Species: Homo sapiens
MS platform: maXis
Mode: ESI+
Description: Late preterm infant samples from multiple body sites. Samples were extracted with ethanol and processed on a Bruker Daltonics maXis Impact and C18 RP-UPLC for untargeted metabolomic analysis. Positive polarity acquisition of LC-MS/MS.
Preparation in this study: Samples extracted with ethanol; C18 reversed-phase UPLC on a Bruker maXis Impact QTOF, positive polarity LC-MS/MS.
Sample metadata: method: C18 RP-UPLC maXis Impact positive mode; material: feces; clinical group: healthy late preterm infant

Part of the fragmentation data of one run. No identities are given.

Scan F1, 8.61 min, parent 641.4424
MZ | RelativeIntensity
117.0931 | 3
175.1357 | 2
233.1721 | 1
313.1984 | 2
325.2007 | 2
337.1076 | 3
447.2964 | 1
505.3386 | 2
621.4224 | 1
641.4423 | 100

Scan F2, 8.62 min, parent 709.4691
MZ | RelativeIntensity
279.0647 | 5
323.0889 | 11
357.2649 | 8
365.1393 | 25
366.1430 | 4
401.2916 | 14
402.2911 | 3
707.4230 | 4
707.4985 | 4
709.4692 | 100

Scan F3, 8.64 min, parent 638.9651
MZ | RelativeIntensity
117.0917 | 90
157.1032 | 33
175.1334 | 44
325.2030 | 75
389.2587 | 52
447.2969 | 39
505.3380 | 45
635.4366 | 50
636.4368 | 35
637.3994 | 100

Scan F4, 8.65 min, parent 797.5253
MZ | RelativeIntensity
184.0755 | 3
323.0886 | 5
357.2634 | 2
367.1148 | 5
383.2831 | 2
401.2916 | 5
445.3183 | 6
446.3199 | 2
795.5558 | 2
797.5228 | 100

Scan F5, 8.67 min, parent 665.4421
MZ | RelativeIntensity
279.0654 | 4
313.2401 | 4
323.0904 | 5
357.2637 | 15
358.2673 | 4
401.2893 | 6
437.2305 | 4
663.4007 | 4
663.4731 | 6
665.4425 | 100

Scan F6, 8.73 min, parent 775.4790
MZ | RelativeIntensity
125.0010 | 1
133.0880 | 2
141.1664 | 2
169.0280 | 3
177.1129 | 1
184.0730 | 3
185.1917 | 2
772.4941 | 1
773.5383 | 3
775.4781 | 100

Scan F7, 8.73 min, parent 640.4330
MZ | RelativeIntensity
115.0752 | 11
133.0869 | 4
325.2028 | 13
337.1067 | 8
338.1068 | 4
637.3372 | 4
637.3980 | 13
637.9016 | 13
638.4047 | 4
640.4346 | 100

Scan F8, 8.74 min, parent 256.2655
MZ | RelativeIntensity
70.0676 | 14
83.0858 | 9
84.0828 | 40
95.0861 | 7
97.1035 | 5
98.0974 | 15
238.2534 | 30
256.2679 | 100

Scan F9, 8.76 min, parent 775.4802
MZ | RelativeIntensity
133.0864 | 2
141.1653 | 2
177.1137 | 2
184.0747 | 4
185.1906 | 2
273.2462 | 1
295.8340 | 1
772.5052 | 2
773.5342 | 4
775.4781 | 100

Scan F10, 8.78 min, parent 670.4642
MZ | RelativeIntensity
115.0755 | 1
117.0921 | 2
175.1363 | 3
186.1276 | 1
365.1443 | 2
389.2491 | 2
667.4526 | 5
667.5115 | 4
668.5129 | 2
670.4634 | 100

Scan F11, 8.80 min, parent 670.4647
MZ | RelativeIntensity
117.0923 | 2
175.1328 | 3
233.1775 | 1
389.2561 | 2
447.2973 | 2
505.3398 | 2
563.3832 | 1
667.4481 | 2
667.5192 | 3
670.4628 | 100

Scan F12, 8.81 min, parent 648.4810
MZ | RelativeIntensity
87.0459 | 7
99.0817 | 4
108.0870 | 6
115.0753 | 3
117.0916 | 11
157.1228 | 6
175.1333 | 11
233.1778 | 4
337.1076 | 100
338.1121 | 10

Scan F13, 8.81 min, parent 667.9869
MZ | RelativeIntensity
117.0926 | 16
175.1352 | 12
233.1772 | 6
313.2355 | 10
357.2622 | 22
389.2555 | 7
447.2967 | 9
563.3811 | 7
665.4443 | 100
666.4446 | 39

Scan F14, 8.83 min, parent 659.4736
MZ | RelativeIntensity
117.0922 | 100
175.1345 | 69
233.1768 | 28
313.2028 | 34
331.2104 | 28
389.2539 | 57
447.2972 | 64
505.3415 | 51
563.3823 | 44
621.4281 | 29

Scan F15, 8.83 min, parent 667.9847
MZ | RelativeIntensity
117.0920 | 13
175.1346 | 14
233.1756 | 8
279.0622 | 7
357.2640 | 23
389.2557 | 11
447.2996 | 10
563.3843 | 8
665.4436 | 100
666.4453 | 44

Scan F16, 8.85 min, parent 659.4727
MZ | RelativeIntensity
115.0765 | 47
117.0919 | 100
157.1240 | 36
175.1336 | 64
233.1759 | 32
389.2544 | 63
447.2983 | 67
505.3379 | 59
563.3835 | 43
621.4290 | 35

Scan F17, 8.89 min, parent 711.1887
MZ | RelativeIntensity
108.0862 | 8
115.0760 | 7
117.0943 | 9
137.1072 | 6
175.1338 | 7
357.2657 | 16
365.1396 | 12
366.1432 | 8
401.2920 | 9
709.4717 | 100

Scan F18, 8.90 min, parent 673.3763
MZ | RelativeIntensity
365.1396 | 3
407.2075 | 5
669.4473 | 3
669.9568 | 34
670.3034 | 1
670.4623 | 100
670.5603 | 1
670.9651 | 64
671.4666 | 31
673.3761 | 10

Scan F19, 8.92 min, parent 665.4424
MZ | RelativeIntensity
115.0751 | 8
279.0582 | 4
313.2397 | 9
357.2661 | 14
393.2058 | 6
437.2279 | 4
621.4110 | 4
662.4698 | 4
663.4513 | 9
665.4431 | 100

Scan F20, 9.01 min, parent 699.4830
MZ | RelativeIntensity
117.0921 | 4
157.1039 | 2
175.1346 | 3
311.2945 | 2
389.2530 | 2
447.2963 | 3
505.3385 | 2
563.3824 | 2
621.4261 | 2
699.4838 | 100

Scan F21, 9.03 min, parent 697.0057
MZ | RelativeIntensity
117.0915 | 100
157.1047 | 45
175.1342 | 89
186.1272 | 45
233.1736 | 47
389.2544 | 81
447.2995 | 68
505.3361 | 53
563.3782 | 51
621.4229 | 57

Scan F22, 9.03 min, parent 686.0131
MZ | RelativeIntensity
117.0920 | 100
175.1337 | 64
233.1761 | 49
313.2018 | 32
389.2532 | 63
447.2957 | 66
505.3371 | 58
563.3808 | 52
621.4243 | 37
679.4625 | 37

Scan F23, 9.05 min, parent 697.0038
MZ | RelativeIntensity
117.0913 | 96
157.1075 | 52
175.1340 | 93
186.1266 | 66
389.2520 | 92
447.2963 | 69
505.3379 | 100
563.3804 | 67
693.4653 | 63
694.4688 | 60

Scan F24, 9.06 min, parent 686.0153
MZ | RelativeIntensity
115.0764 | 52
117.0918 | 100
175.1339 | 62
233.1765 | 39
331.2109 | 32
389.2538 | 81
447.2957 | 78
505.3394 | 60
563.3800 | 48
621.4208 | 52

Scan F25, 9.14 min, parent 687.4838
MZ | RelativeIntensity
115.0763 | 75
117.0912 | 28
173.1177 | 17
311.1837 | 15
387.2385 | 27
445.2801 | 25
684.4587 | 100
684.9598 | 71
685.4705 | 36
685.9626 | 14

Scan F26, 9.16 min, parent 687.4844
MZ | RelativeIntensity
115.0761 | 21
117.0916 | 8
387.2358 | 8
445.2784 | 11
503.3346 | 7
661.4575 | 7
684.4595 | 100
684.9606 | 67
685.4612 | 36
685.9625 | 14

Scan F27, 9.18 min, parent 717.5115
MZ | RelativeIntensity
117.0915 | 100
157.1041 | 41
157.1246 | 40
175.1339 | 88
186.1263 | 37
233.1762 | 49
389.2555 | 74
447.2977 | 77
505.3363 | 62
563.3792 | 38

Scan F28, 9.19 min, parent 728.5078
MZ | RelativeIntensity
117.0919 | 5
389.2499 | 3
447.2971 | 3
505.3350 | 3
724.9761 | 5
725.5000 | 19
725.8380 | 19
726.1705 | 12
726.5065 | 8
728.5043 | 100

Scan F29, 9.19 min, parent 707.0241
MZ | RelativeIntensity
87.0455 | 47
99.0810 | 35
108.0870 | 74
115.0761 | 39
117.0917 | 100
137.1077 | 33
157.1237 | 43
175.1346 | 81
233.1756 | 44
365.1376 | 100

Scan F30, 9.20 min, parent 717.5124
MZ | RelativeIntensity
115.0759 | 29
117.0920 | 100
175.1338 | 72
233.1747 | 37
389.2538 | 69
447.2956 | 68
505.3384 | 59
563.3803 | 44
621.4237 | 51
679.4645 | 37
